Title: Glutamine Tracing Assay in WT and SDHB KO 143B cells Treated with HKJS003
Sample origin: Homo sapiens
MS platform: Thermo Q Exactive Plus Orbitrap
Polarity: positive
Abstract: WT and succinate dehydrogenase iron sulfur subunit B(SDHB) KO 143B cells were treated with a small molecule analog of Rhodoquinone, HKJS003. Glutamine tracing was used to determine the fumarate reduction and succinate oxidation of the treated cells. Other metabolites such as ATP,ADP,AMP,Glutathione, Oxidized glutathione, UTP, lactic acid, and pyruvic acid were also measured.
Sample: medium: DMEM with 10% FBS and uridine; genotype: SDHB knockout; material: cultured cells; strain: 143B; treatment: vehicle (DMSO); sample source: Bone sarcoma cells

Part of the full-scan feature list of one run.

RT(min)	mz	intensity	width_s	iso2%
6.53	163.133	6.2e4	49	-
6.53	188.054	6.0e4	14	-
6.53	212.085	5.7e4	22	-
6.53	293.080	5.0e4	9	-
6.53	313.108	4.9e4	45	-
6.53	143.118	4.1e4	30	-
6.53	319.055	4.0e4	26	-
6.53	315.062	3.9e4	13	-
6.53	167.070	3.8e4	13	-
6.53	385.178	3.8e4	12	-
6.53	303.133	3.8e4	9	-
6.53	500.297	3.7e4	10	-
6.53	228.123	3.6e4	9	-
6.53	127.073	3.4e4	16	-
6.53	263.081	2.7e4	10	-
6.55	298.161	2.0e5	13	-
6.55	158.118	1.5e5	23	-
6.55	194.085	1.4e5	36	-
6.55	270.145	1.1e5	23	-
6.55	356.218	8.5e4	12	-
6.55	284.197	7.5e4	55	-
6.55	227.114	7.2e4	35	-
6.55	263.134	6.4e4	27	-
6.55	315.172	5.6e4	16	-
6.55	300.202	5.5e4	55	-
6.55	168.069	4.7e4	13	-
6.55	198.975	3.9e4	13	-
6.55	258.055	3.9e4	10	-
6.55	240.142	3.8e4	49	-
6.55	175.119	3.6e4	19	-
6.55	522.598	3.4e4	16	-
6.57	118.082	5.4e5	14	-
6.57	96.081	2.9e5	22	-
6.57	118.100	7.7e4	12	-
6.57	118.097	7.2e4	13	-
6.57	314.065	5.4e4	9	-
6.57	97.992	5.0e4	48	-
6.57	160.133	4.7e4	17	-
6.57	788.615	4.0e4	14	-
6.57	209.154	3.7e4	43	-
6.57	153.091	3.5e4	36	-
6.60	120.078	5.2e5	4	-
6.60	256.059	6.9e4	22	-
6.60	393.206	6.1e4	49	-
6.60	203.077	5.9e4	16	-
6.60	89.060	4.8e4	10	-
6.60	610.185	3.7e4	13	-
6.60	236.164	3.2e4	26	-
6.62	150.058	2.5e5	12	-
6.62	119.074	1.7e5	6	-
6.62	560.471	6.4e4	51	-
6.62	475.321	5.9e4	26	-
6.62	310.177	3.8e4	6	-
6.62	178.118	3.5e4	16	-
6.62	760.221	3.4e4	9	-
6.65	306.081	5.3e5	14	-
6.65	322.055	2.3e5	14	-
6.65	113.035	7.7e4	12	-
6.67	152.057	2.2e5	29	-
6.67	284.099	1.8e5	19	-
6.67	124.076	6.0e4	52	-
6.67	248.027	5.7e4	7	-
6.67	83.086	5.6e4	41	-
6.67	164.107	4.4e4	49	-
6.67	131.165	3.9e4	27	-
6.67	280.163	3.3e4	6	-
6.69	147.044	4.2e5	6	-
6.69	123.092	1.9e5	6	-
6.69	116.062	1.7e5	20	-
6.69	152.082	6.4e4	35	-
6.69	215.158	4.8e4	32	-
6.69	97.040	4.5e4	13	-
6.72	116.066	5.4e5	13	-
6.72	193.095	7.4e4	25	-
6.72	184.073	5.6e4	24	-
6.74	156.102	4.3e5	13	-
6.74	160.035	3.4e5	17	-
6.74	129.139	2.1e5	95	-
6.74	140.986	1.0e5	14	-
6.74	192.074	1.0e5	26	-
6.74	388.342	9.3e4	26	-
6.74	166.065	7.0e4	55	-
6.77	163.111	3.4e5	13	-
6.77	138.053	3.2e5	14	-
6.77	144.066	2.0e5	13	-
6.77	165.052	1.9e5	11	-
6.77	260.197	1.9e5	36	-
6.77	166.048	1.6e5	17	-
6.77	143.069	1.5e5	13	-
6.77	147.169	1.3e5	77	-
6.77	142.086	1.1e5	33	-
6.77	333.172	7.7e4	14	-
6.77	405.200	7.5e4	23	-
6.77	94.046	5.6e4	19	-
6.77	81.070	5.4e4	16	-
6.79	124.089	2.6e5	11	-
6.79	327.158	2.2e5	13	-
6.79	87.094	1.5e5	53	-
6.79	182.092	1.3e5	16	-
6.79	132.056	9.1e4	14	-
6.79	333.300	7.2e4	35	-
6.79	152.071	6.7e4	16	-
6.79	445.165	4.7e4	30	-
6.81	220.037	1.0e5	13	-
6.81	181.122	7.8e4	16	-
6.81	313.321	7.6e4	36	-
6.81	369.104	5.8e4	13	-
6.84	73.076	2.4e5	11	-
6.84	132.081	1.6e5	16	-
6.84	164.071	1.4e5	19	-
6.84	122.076	1.0e5	13	-
6.84	116.053	1.0e5	16	-
6.84	526.432	9.7e4	48	-
6.84	267.072	8.7e4	13	-
6.84	145.134	7.7e4	110	-
6.84	105.045	7.6e4	19	-
6.84	155.118	7.2e4	27	-
6.84	145.097	6.7e4	51	-
6.84	213.094	6.3e4	35	-
6.84	103.087	6.3e4	19	-
6.84	116.091	6.1e4	9	-
6.86	189.123	5.6e5	16	-
6.86	211.105	4.4e5	13	-
6.86	183.079	2.7e5	19	-
6.86	137.060	1.5e5	14	-
6.86	109.076	1.3e5	55	-
6.86	103.055	1.1e5	14	-
6.86	363.090	1.1e5	17	-
6.86	98.060	1.0e5	13	-
6.86	193.095	9.7e4	12	-
6.86	261.121	8.8e4	19	-
6.86	172.170	7.7e4	20	-
6.86	85.077	6.9e4	91	-
6.86	385.136	4.7e4	10	-
6.89	118.066	5.5e5	17	-
6.89	95.050	5.2e5	16	-
6.89	158.092	5.1e5	14	-
6.89	204.063	4.0e5	14	-
6.89	121.065	3.5e5	10	-
6.89	242.019	1.9e5	20	-
6.89	116.079	1.5e5	16	-
6.89	286.104	1.3e5	23	-
6.89	437.133	1.2e5	23	-
6.89	160.076	1.1e5	17	-
6.89	371.240	8.3e4	19	-
6.89	140.107	7.4e4	7	-
6.89	191.130	7.1e4	7	-
6.89	332.175	6.7e4	14	-
6.89	121.077	6.6e4	16	-
6.89	273.108	6.3e4	10	-
6.91	241.155	5.2e5	14	-
6.91	118.123	2.0e5	39	-
6.91	223.108	1.9e5	13	-
6.91	206.081	1.1e5	20	-
6.91	142.948	7.9e4	66	-
6.91	632.157	7.6e4	17	-
6.91	151.035	7.5e4	52	-
6.91	215.158	5.7e4	13	-
6.91	164.107	4.8e4	56	-
6.93	160.097	1.2e5	19	-
6.93	126.103	8.5e4	33	-
6.93	614.484	7.2e4	17	-
6.93	101.071	7.0e4	43	-
6.93	106.065	6.9e4	13	-
6.93	208.133	4.8e4	46	-
6.93	388.254	4.3e4	30	-
6.93	154.098	3.7e4	26	-
6.96	429.101	1.8e5	16	-
6.96	167.154	1.6e5	9	-
6.96	203.223	1.2e5	68	-
6.96	158.173	7.7e4	75	-
6.96	311.023	5.4e4	7	-
6.96	109.065	5.3e4	12	-
6.96	178.036	4.3e4	56	-
6.96	136.112	4.3e4	49	-
6.98	163.054	2.6e5	45	-
6.98	112.112	1.6e5	92	-
6.98	143.082	1.3e5	22	-
6.98	124.041	1.2e5	26	-
6.98	82.066	9.3e4	16	-
6.98	105.045	7.5e4	9	-
6.98	306.160	7.3e4	12	-
6.98	118.082	6.7e4	17	-
6.98	289.206	4.7e4	12	-
6.98	173.129	3.7e4	10	-
6.98	273.090	3.6e4	10	-
6.98	275.104	3.6e4	9	-
7.01	110.060	2.1e5	16	-
7.01	225.131	1.9e5	197	-
7.01	343.234	8.8e4	16	-
7.01	399.250	7.5e4	30	-
7.01	120.091	6.4e4	19	-
7.01	130.154	6.0e4	48	-
7.01	97.992	5.9e4	22	-
7.01	230.114	5.2e4	19	-
7.01	224.059	5.1e4	12	-
7.01	327.130	5.0e4	7	-
7.01	106.087	4.8e4	16	-
7.01	225.125	4.7e4	27	-
7.01	144.175	4.4e4	16	-
